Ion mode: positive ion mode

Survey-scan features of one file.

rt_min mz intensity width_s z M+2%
11.26 579.237 3.0e2 14 - -
11.31 353.249 2.7e2 11 1 -
11.32 523.252 1.5e2 5 - -
11.37 580.242 1.1e2 4 - -
11.41 537.262 2.2e2 11 1 -
11.42 478.256 1.1e3 11 1 -
11.42 523.245 1.1e2 5 - -
11.47 520.296 2.2e3 11 1 -
11.51 469.200 1.2e2 12 - -
11.53 487.209 2.4e2 14 - -
11.54 537.262 4.0e2 8 1 -
11.54 333.224 1.4e2 15 - -
11.54 1051.524 9.4e1 4 1 -
11.55 353.249 3.5e2 11 1 4
11.55 532.309 1.0e2 8 1 -
11.55 507.234 9.9e1 15 1 -
11.55 560.338 9.2e1 5 - -
11.56 335.239 3.5e2 14 1 -
11.56 261.209 8.0e1 5 - -
11.62 579.241 1.1e2 13 - -
11.68 597.258 8.4e1 13 - -
11.71 522.241 1.2e2 6 - -
11.72 279.220 1.8e2 6 1 -
11.82 496.306 9.7e1 9 - -
11.97 433.205 1.0e2 15 - -
12.08 454.262 3.5e2 10 - -
12.09 455.257 1.1e2 5 - -
12.13 496.301 1.3e3 10 1 7
12.16 455.265 9.6e1 4 - -
12.21 522.316 4.1e2 10 1 -
12.34 335.241 8.3e1 8 - -
12.49 522.316 2.8e2 9 1 -
12.90 509.247 7.8e1 15 - -
13.22 457.200 9.1e1 11 - -
13.23 417.214 1.5e2 14 - -
13.25 337.255 3.2e2 18 - -
13.25 435.221 8.3e1 15 - -
13.59 539.150 2.1e2 20 1 -
13.59 966.451 1.2e2 15 - -
13.60 987.433 7.8e1 9 1 -
13.61 302.963 1.1e2 8 - -
13.61 311.238 1.0e3 21 - -
13.61 465.228 4.2e2 20 1 -
13.61 447.220 3.3e2 21 1 8
13.61 483.237 1.7e2 21 - -
13.61 270.085 1.1e2 11 - -
13.62 505.217 3.6e2 20 1 -
13.62 448.224 8.4e1 6 1 -
13.64 312.246 2.8e2 20 - -
13.65 541.148 8.8e1 23 - -
13.73 336.310 1.5e2 8 - -
13.79 524.327 7.9e1 5 - -
13.96 139.989 8.7e1 36 - -
14.12 352.300 1.9e2 4 - -
14.13 279.216 7.5e2 5 - -
14.13 374.283 9.9e1 5 1 -
14.14 335.133 3.1e2 5 1 39
14.15 280.223 1.7e2 5 1 -
14.21 733.388 1.0e2 7 1 -
14.22 531.363 1.1e2 8 - -
14.27 447.224 1.5e2 5 - -
14.49 539.152 1.2e2 28 - -
14.55 465.228 3.7e2 33 - -
14.58 311.244 1.2e2 14 - -
14.58 448.225 1.0e2 29 1 -
14.61 256.252 4.0e2 4 - -
14.62 257.260 8.2e1 3 - -
14.65 654.283 1.8e2 4 - -
14.66 637.252 1.1e3 4 1 -
14.66 659.234 2.8e2 3 1 -
14.66 654.276 1.8e2 3 - -
14.66 737.306 7.9e1 3 - -
14.66 682.306 7.7e1 3 - -
14.68 270.081 7.7e1 11 - -
14.69 447.220 3.7e2 32 - -
14.71 311.242 1.3e2 15 - -
14.71 270.085 9.3e1 26 - -
14.72 467.241 7.7e1 16 - -
14.73 466.231 1.1e2 7 - -
14.76 505.217 2.2e2 34 - -
14.81 313.257 2.6e2 14 - -
14.87 282.265 2.1e2 5 - -
14.92 313.257 2.8e2 29 - -
14.92 541.158 1.2e2 22 - -
14.97 376.297 1.7e2 8 - -
14.97 354.315 1.2e2 7 - -
14.99 337.148 2.3e2 5 1 -
15.06 243.876 9.7e1 23 - -
15.07 113.018 9.4e1 44 - -
15.08 541.164 1.1e2 21 - -
15.09 111.523 1.6e2 47 - -
15.09 308.281 1.6e2 5 - -
15.11 112.017 4.5e2 52 - -
15.11 140.995 9.7e1 44 - -
15.12 100.512 2.3e2 45 - -
15.12 184.982 1.3e2 52 - -
15.13 111.018 7.9e2 60 - -
15.13 139.989 2.1e2 52 - -
15.14 141.985 1.1e2 16 - -
15.18 141.982 1.1e2 18 - -
